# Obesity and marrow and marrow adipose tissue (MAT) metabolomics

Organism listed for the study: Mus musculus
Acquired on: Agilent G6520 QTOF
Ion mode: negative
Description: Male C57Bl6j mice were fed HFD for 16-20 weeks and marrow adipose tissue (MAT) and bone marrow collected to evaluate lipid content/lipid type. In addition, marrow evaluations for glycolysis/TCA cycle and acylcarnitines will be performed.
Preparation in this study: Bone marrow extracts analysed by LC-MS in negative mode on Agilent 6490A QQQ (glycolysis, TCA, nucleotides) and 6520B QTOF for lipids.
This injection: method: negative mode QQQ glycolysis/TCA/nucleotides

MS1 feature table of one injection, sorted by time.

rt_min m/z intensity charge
0.14 157.123 8.3e2 -
0.17 250.042 1.0e3 -
0.22 337.900 9.2e2 -
0.22 136.936 7.7e2 -
0.24 263.059 9.9e2 -
0.24 280.986 9.6e2 -
0.27 501.264 8.3e2 -
0.29 253.020 9.9e2 -
0.32 313.910 8.7e2 -
0.34 325.189 1.2e3 -
0.35 250.983 1.2e3 -
0.35 330.975 1.2e3 -
0.37 257.929 1.2e3 -
0.40 259.926 8.9e2 -
0.40 291.102 8.6e2 -
0.42 276.055 1.2e3 -
0.44 331.105 8.1e2 -
0.45 209.069 9.3e2 -
0.45 347.094 7.9e2 -
0.47 289.914 1.3e3 -
0.50 180.992 9.3e2 -
0.50 230.987 7.7e2 -
0.57 195.907 1.1e3 -
0.59 241.220 8.4e2 -
0.59 196.904 7.5e2 -
0.60 119.020 1.3e3 -
0.60 273.886 1.1e3 -
0.60 280.986 9.6e2 -
0.60 250.041 8.5e2 -
0.62 421.231 1.1e3 -
0.63 587.352 8.7e2 -
0.65 624.326 8.8e2 -
0.67 209.069 1.1e3 -
0.68 276.937 8.7e2 -
0.70 253.016 1.1e3 -
0.70 136.936 8.1e2 -
0.72 233.062 8.4e2 -
0.72 275.108 8.2e2 -
0.73 250.982 1.1e3 -
0.73 276.053 1.1e3 -
0.73 394.979 7.9e2 -
0.73 311.175 7.6e2 -
0.75 270.905 8.9e2 -
0.75 255.826 7.3e2 -
0.77 313.912 1.1e3 -
0.77 230.992 8.1e2 -
0.78 250.048 9.2e2 -
0.80 489.277 9.0e2 -
0.82 265.148 9.5e2 -
0.82 501.269 8.6e2 -
0.82 269.250 7.8e2 -
0.83 230.989 9.9e2 -
0.83 259.925 7.9e2 -
0.83 486.256 7.6e2 -
0.85 330.981 1.1e3 -
0.85 421.227 9.3e2 -
0.85 515.283 8.4e2 -
0.88 253.022 1.1e3 -
0.88 338.901 9.4e2 -
0.90 285.106 1.1e3 -
0.90 297.032 8.0e2 -
0.93 250.043 9.8e2 -
0.95 331.100 8.4e2 -
0.97 263.059 1.2e3 -
0.98 330.979 1.3e3 -
0.98 275.111 9.4e2 -
1.00 313.914 9.1e2 -
1.00 270.905 8.8e2 -
1.00 275.107 8.6e2 -
1.02 209.066 1.0e3 -
1.02 389.124 8.2e2 -
1.03 195.036 8.3e2 -
1.07 270.901 8.1e2 -
1.08 250.985 8.7e2 -
1.10 325.187 1.1e3 -
1.12 259.923 1.0e3 -
1.13 311.172 1.1e3 -
1.17 304.061 8.1e2 -
1.18 253.016 9.5e2 -
1.20 313.911 9.2e2 -
1.20 280.985 7.4e2 -
1.22 297.030 7.7e2 -
1.25 263.059 1.1e3 -
1.25 347.094 8.7e2 -
1.28 503.278 8.3e2 -
1.30 119.022 1.3e3 -
1.31 250.044 9.5e2 -
1.33 130.993 9.3e2 -
1.35 396.871 9.1e2 -
1.35 253.219 8.1e2 -
1.40 273.888 1.0e3 -
1.40 177.904 7.9e2 -
1.48 285.102 1.3e3 -
1.48 270.900 9.7e2 -
1.50 421.231 1.1e3 -
1.50 695.338 8.7e2 -
1.50 393.281 8.3e2 -
1.51 539.246 1.4e3 -
1.51 625.297 1.1e3 -
1.51 773.368 1.1e3 -
1.51 727.346 1.0e3 -
1.51 157.125 9.5e2 -
1.53 715.334 1.6e3 -
1.53 691.304 1.6e3 -
1.53 641.298 1.6e3 1
1.53 208.074 1.6e3 -
1.53 731.340 1.5e3 -
1.53 567.269 1.4e3 -
1.53 729.351 1.3e3 -
1.53 787.365 1.0e3 -
1.53 130.995 1.0e3 -
1.53 653.314 9.3e2 -
1.53 771.373 8.5e2 -
1.53 549.276 8.1e2 -
1.53 767.362 8.0e2 -
1.53 647.305 7.4e2 -
1.55 455.179 1.6e3 -
1.55 671.319 1.5e3 -
1.55 553.258 1.4e3 1
1.55 747.350 1.4e3 -
1.55 687.321 1.2e3 -
1.55 701.337 1.1e3 -
1.55 805.380 1.1e3 1
1.55 425.163 1.1e3 -
1.55 683.332 1.0e3 -
1.55 509.237 1.0e3 -
1.55 609.287 8.8e2 -
1.55 693.325 8.6e2 -
1.55 547.272 8.5e2 -
1.55 171.141 7.9e2 -
1.56 631.282 1.4e3 -
1.56 467.205 1.3e3 -
1.56 587.272 1.2e3 -
1.56 645.305 1.1e3 -
1.56 537.256 8.5e2 -
1.58 136.935 8.3e2 -
1.58 741.356 8.2e2 -
1.58 719.343 8.2e2 -
1.58 441.175 7.9e2 -
1.60 255.826 9.2e2 -
1.61 250.985 1.6e3 -
1.61 177.043 1.3e3 -
1.61 403.002 1.3e3 -
1.61 432.265 1.1e3 -
1.61 306.061 9.0e2 -
1.61 717.356 8.2e2 -
1.61 682.350 7.7e2 -
1.61 570.293 7.7e2 -
1.63 372.142 1.6e3 -
1.63 119.019 1.2e3 -
1.63 257.823 1.2e3 -
1.63 605.344 1.2e3 -
1.63 374.146 1.1e3 -
1.63 275.108 9.9e2 -
1.63 558.307 9.2e2 -
1.63 330.085 9.2e2 -
1.63 328.021 8.5e2 -
1.63 334.145 8.2e2 -
1.63 260.923 7.6e2 -
1.65 458.230 1.4e3 -
1.65 372.138 1.4e3 -
1.65 544.290 1.3e3 -
1.65 291.101 1.3e3 -
1.65 443.202 1.1e3 -
1.65 290.074 1.1e3 -
1.65 275.111 1.1e3 -
1.65 263.058 1.1e3 -
1.65 420.231 1.0e3 -
1.65 512.268 9.5e2 -
1.65 506.289 9.2e2 -
1.65 767.371 8.5e2 -
1.65 450.113 7.7e2 -
1.65 346.880 7.4e2 -
1.66 360.144 1.4e3 -
1.66 319.094 1.3e3 -
1.66 484.234 1.1e3 -
1.66 314.908 1.1e3 -
1.66 195.037 1.1e3 -
1.66 359.112 1.1e3 -
1.66 449.279 1.0e3 -
1.66 392.123 8.2e2 -
1.68 460.238 1.6e3 -
1.68 374.154 1.5e3 -
1.68 177.039 1.3e3 -
1.68 408.280 7.9e2 -
1.70 662.355 1.2e3 -
1.70 740.382 8.2e2 -
1.70 588.316 8.2e2 -
1.70 706.361 7.6e2 -
1.71 739.364 1.6e3 -
1.71 797.388 1.5e3 -
1.71 721.352 1.5e3 -
1.71 811.405 1.4e3 -
1.71 672.330 1.4e3 -
1.71 728.362 1.3e3 -
1.71 781.385 1.3e3 -
1.71 712.347 1.3e3 -
1.71 783.384 1.2e3 1
1.71 857.417 1.2e3 -
1.71 875.422 1.1e3 -
1.71 873.421 1.1e3 -
1.71 903.437 1.1e3 -
1.71 871.425 1.0e3 -
1.71 666.333 1.0e3 -
1.71 390.254 9.7e2 -
1.71 883.428 9.5e2 -
1.71 696.341 9.1e2 -
1.71 885.429 9.0e2 -
1.71 770.397 8.9e2 -
1.71 136.937 8.6e2 -
1.71 678.360 7.8e2 -
1.71 606.330 7.4e2 -
1.73 528.273 1.6e3 -
1.73 799.388 1.6e3 -
1.73 801.387 1.5e3 -
1.73 418.231 1.1e3 -
1.73 702.353 1.0e3 -
1.73 688.330 9.6e2 -
1.73 680.357 9.5e2 -
1.73 538.255 9.4e2 -
1.73 718.362 7.6e2 -
1.73 592.317 7.4e2 -
1.75 358.162 1.1e3 -
1.75 434.299 1.1e3 -
1.75 716.360 1.1e3 -
1.76 367.128 1.6e3 -
1.76 198.958 1.2e3 -
1.76 276.935 8.8e2 -
1.78 440.182 1.2e3 -
1.78 714.359 8.9e2 -
1.80 526.244 1.2e3 -
1.81 300.933 1.6e3 -
1.81 246.944 1.5e3 -
1.81 596.285 1.2e3 -
1.81 518.256 1.2e3 -
1.81 887.428 7.9e2 -
1.83 642.303 1.5e3 -
1.83 546.262 1.4e3 -
1.83 833.400 1.3e3 -
1.83 877.420 1.3e3 -
1.83 222.954 1.2e3 -
1.83 795.386 9.8e2 -
1.83 865.417 9.8e2 -
1.83 694.336 9.7e2 -
1.83 766.360 9.6e2 -
1.83 756.381 9.0e2 -
1.83 750.365 8.9e2 -
1.83 901.436 8.7e2 -
1.83 814.404 7.6e2 -
1.85 528.255 1.6e3 -
1.85 819.387 1.6e3 -
1.85 815.393 1.6e3 -
1.85 656.317 1.5e3 -
1.85 353.142 1.5e3 -
1.85 644.306 1.4e3 -
1.85 783.376 1.4e3 -
1.85 831.403 1.4e3 -
1.85 781.378 1.4e3 -
1.85 532.291 1.4e3 -
1.85 817.390 1.4e3 -
1.85 823.390 1.3e3 -
1.85 468.230 1.2e3 -
1.85 454.205 1.2e3 -
1.85 520.250 1.1e3 -
1.85 859.411 1.1e3 -
1.85 835.399 1.1e3 -
1.85 841.415 1.1e3 -
1.85 837.396 9.8e2 -
1.85 592.307 9.0e2 -
1.85 881.424 8.5e2 -
1.86 459.307 1.6e3 -
1.86 494.244 1.5e3 -
1.86 634.289 1.5e3 -
1.86 777.368 1.4e3 -
1.86 556.272 1.3e3 -
1.86 97.068 1.2e3 -
1.86 562.282 1.1e3 -
1.86 538.265 1.1e3 -
1.86 646.314 1.1e3 -
1.86 861.418 1.1e3 -
1.86 849.416 1.0e3 -
1.86 754.381 9.1e2 -
1.86 851.410 7.9e2 -
1.88 393.278 1.6e3 -
1.88 723.340 1.6e3 -
1.88 843.413 1.4e3 -
1.88 195.105 1.4e3 -
1.88 811.407 1.2e3 -
1.88 564.297 1.2e3 -
1.88 748.352 1.1e3 -
1.88 879.417 1.0e3 -
1.88 95.052 9.5e2 -
1.88 762.355 8.5e2 -
1.88 905.439 8.2e2 -
1.89 751.366 1.6e3 -
1.89 416.266 1.6e3 -
1.89 700.348 1.6e3 -
1.89 283.153 1.4e3 -
1.89 111.046 1.4e3 -
1.89 827.407 1.4e3 -
1.89 157.125 1.4e3 -
1.89 119.022 1.3e3 -
1.89 813.396 1.3e3 -
1.89 686.329 1.2e3 -
1.89 448.230 1.2e3 -
1.89 120.903 1.2e3 -
1.89 863.411 1.2e3 -
1.89 580.300 1.1e3 -
1.89 289.127 1.1e3 -
1.89 839.397 1.1e3 -
1.89 548.277 1.0e3 -
1.89 57.036 1.0e3 -
1.89 746.347 9.8e2 -
1.89 825.411 9.2e2 -
1.89 857.409 8.8e2 -
1.89 919.441 8.7e2 -
1.89 738.362 8.3e2 -
1.89 917.448 8.2e2 -
1.89 115.042 7.6e2 -
1.89 283.415 7.6e2 -
1.91 732.343 1.6e3 -
1.91 90.987 1.6e3 -
1.91 614.290 1.5e3 -
1.91 767.373 1.5e3 -
1.91 211.101 1.5e3 -
1.91 734.345 1.4e3 -
1.91 730.355 1.3e3 -
1.91 137.062 1.3e3 -
1.91 779.369 1.3e3 -
1.91 199.099 1.2e3 -
1.91 809.400 1.1e3 -
1.91 127.042 1.0e3 -
1.91 309.102 1.0e3 -
1.91 482.230 1.0e3 -
1.91 99.047 1.0e3 -
1.91 704.340 9.6e2 -
1.91 650.318 9.4e2 -
1.91 137.097 9.0e2 -
1.91 652.316 8.4e2 -
1.91 319.171 8.3e2 -
1.93 383.204 1.6e3 -
1.93 129.058 1.5e3 -
1.93 269.143 1.5e3 -
1.93 821.382 1.4e3 -
1.93 109.998 1.3e3 -
1.93 215.096 1.1e3 -
1.93 793.383 1.1e3 -
1.93 281.142 9.8e2 -
1.93 524.263 9.6e2 -
1.93 432.231 8.6e2 -
1.94 87.010 1.4e3 -
1.94 273.135 1.4e3 -
1.94 337.143 1.3e3 -
1.94 562.272 1.2e3 -
1.94 321.156 1.2e3 -
1.94 339.154 1.1e3 -
1.94 698.343 1.0e3 -
1.94 151.078 1.0e3 -
1.94 806.382 1.0e3 -
1.94 217.109 9.3e2 -
1.94 450.221 8.4e2 -
1.94 418.326 7.6e2 -
1.96 301.167 1.6e3 -
1.96 393.186 1.6e3 -
1.96 153.093 1.5e3 -
1.96 255.126 1.4e3 -
1.96 125.099 1.3e3 -
1.96 281.251 1.2e3 -
1.96 454.200 1.0e3 -
1.96 217.112 9.6e2 -
1.96 303.177 9.4e2 -
1.96 590.270 8.8e2 -
1.96 167.075 8.7e2 -
1.96 193.087 8.6e2 -
1.96 241.218 7.7e2 -
1.98 243.129 1.4e3 -
1.98 598.276 1.2e3 -
1.98 110.999 9.6e2 -
1.99 377.191 1.2e3 -
1.99 349.171 1.0e3 -
2.01 395.274 7.6e2 -
2.04 314.911 1.6e3 -
2.04 339.129 1.4e3 -
2.04 276.935 1.3e3 -
2.04 309.107 1.3e3 -
2.04 272.941 1.2e3 -
2.04 94.927 1.1e3 -
2.04 540.248 1.1e3 -
2.04 646.298 1.1e3 -
2.04 329.926 1.0e3 -
2.04 662.312 8.5e2 -
2.04 209.937 8.0e2 -
2.04 410.172 8.0e2 -
2.06 663.311 1.5e3 -
2.06 604.274 1.3e3 -
2.06 614.279 1.2e3 -
2.06 468.216 1.1e3 -
2.06 672.312 1.1e3 -
2.06 377.096 9.5e2 -
2.06 424.181 7.7e2 -
